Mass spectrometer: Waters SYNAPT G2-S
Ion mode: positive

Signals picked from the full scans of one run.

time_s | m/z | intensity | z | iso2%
870 | 591.373 | 3.1e2 | - | -
871 | 294.692 | 4.5e2 | - | -
871 | 500.277 | 3.9e2 | 1 | -
871 | 369.283 | 3.9e2 | - | -
871 | 310.693 | 3.7e2 | - | -
871 | 323.198 | 2.5e2 | - | -
871 | 292.203 | 3.2e2 | - | -
871 | 261.168 | 2.8e2 | - | -
871 | 309.183 | 2.4e2 | - | -
871 | 500.283 | 4.9e2 | 1 | -
871 | 651.299 | 2.8e2 | - | -
871 | 546.304 | 2.5e2 | - | -
871 | 530.290 | 3.7e2 | - | -
871 | 318.201 | 3.4e2 | - | -
871 | 563.310 | 2.5e2 | - | -
871 | 436.250 | 2.5e2 | - | -
871 | 622.305 | 2.7e2 | - | -
872 | 396.248 | 3.8e2 | - | -
872 | 540.243 | 3.1e2 | - | -
872 | 591.377 | 3.1e2 | - | -
872 | 433.208 | 3.9e2 | - | -
872 | 348.189 | 2.7e2 | - | -
872 | 407.255 | 2.5e2 | - | -
872 | 480.266 | 4.4e2 | - | -
872 | 255.162 | 2.8e2 | - | -
872 | 634.390 | 2.6e2 | - | -
872 | 372.733 | 3.4e2 | - | -
872 | 531.295 | 2.6e2 | - | -
873 | 311.194 | 3.3e2 | - | -
873 | 521.328 | 2.4e2 | - | -
873 | 448.248 | 4.4e2 | - | -
873 | 564.318 | 3.4e2 | - | -
873 | 546.313 | 2.6e2 | - | -
873 | 273.665 | 3.0e2 | - | -
873 | 310.692 | 4.6e2 | - | -
874 | 501.274 | 3.0e2 | - | -
874 | 294.671 | 2.8e2 | - | -
874 | 480.262 | 3.1e2 | - | -
874 | 313.213 | 2.9e2 | - | -
874 | 389.214 | 2.6e2 | - | -
874 | 540.249 | 3.4e2 | - | -
876 | 500.297 | 4.6e2 | - | -
876 | 238.136 | 2.9e2 | - | -
876 | 413.313 | 4.4e2 | 1 | -
877 | 255.166 | 4.2e2 | - | -
877 | 634.391 | 3.7e2 | - | -
877 | 619.368 | 2.5e2 | - | -
877 | 325.212 | 4.1e2 | - | -
877 | 336.228 | 3.1e2 | - | -
877 | 565.328 | 2.4e2 | - | -
877 | 451.248 | 3.9e2 | 1 | -
877 | 543.322 | 2.5e2 | - | -
877 | 503.280 | 2.4e2 | - | -
878 | 536.299 | 3.8e2 | 1 | -
878 | 521.325 | 3.0e2 | - | -
878 | 465.254 | 2.8e2 | - | -
878 | 352.200 | 2.8e2 | - | -
878 | 298.109 | 2.4e2 | - | -
878 | 273.665 | 3.2e2 | - | -
878 | 557.302 | 3.5e2 | - | -
878 | 294.668 | 3.0e2 | - | -
878 | 279.094 | 3.6e2 | - | -
878 | 435.232 | 3.1e2 | - | -
878 | 502.294 | 2.4e2 | - | -
878 | 418.233 | 2.5e2 | - | -
879 | 464.251 | 4.0e2 | - | -
879 | 621.310 | 3.4e2 | - | -
879 | 396.255 | 2.5e2 | - | -
879 | 476.252 | 3.3e2 | - | -
879 | 560.299 | 2.4e2 | - | -
879 | 589.383 | 3.3e2 | - | -
879 | 432.212 | 3.5e2 | - | -
880 | 530.285 | 2.6e2 | - | -
880 | 465.268 | 2.5e2 | - | -
881 | 396.250 | 4.1e2 | - | -
881 | 565.337 | 3.3e2 | - | -
881 | 539.241 | 3.3e2 | - | -
881 | 476.245 | 2.9e2 | - | -
881 | 168.621 | 2.8e2 | - | -
881 | 533.296 | 2.4e2 | - | -
881 | 434.263 | 3.5e2 | - | -
881 | 629.360 | 2.7e2 | - | -
882 | 665.314 | 4.9e2 | - | -
882 | 407.221 | 3.8e2 | - | -
882 | 318.200 | 3.1e2 | - | -
882 | 506.274 | 2.8e2 | - | -
882 | 560.307 | 2.6e2 | - | -
883 | 490.261 | 3.6e2 | - | -
883 | 273.664 | 3.3e2 | - | -
883 | 295.195 | 3.2e2 | - | -
883 | 551.276 | 3.1e2 | 1 | -
883 | 546.303 | 3.3e2 | - | -
883 | 651.298 | 3.0e2 | - | -
883 | 189.058 | 2.9e2 | - | -
883 | 490.266 | 4.1e2 | - | -
883 | 279.093 | 4.1e2 | - | -
883 | 665.304 | 3.3e2 | - | -
883 | 465.258 | 3.3e2 | - | -
883 | 425.217 | 2.9e2 | - | -
883 | 348.690 | 2.5e2 | - | -
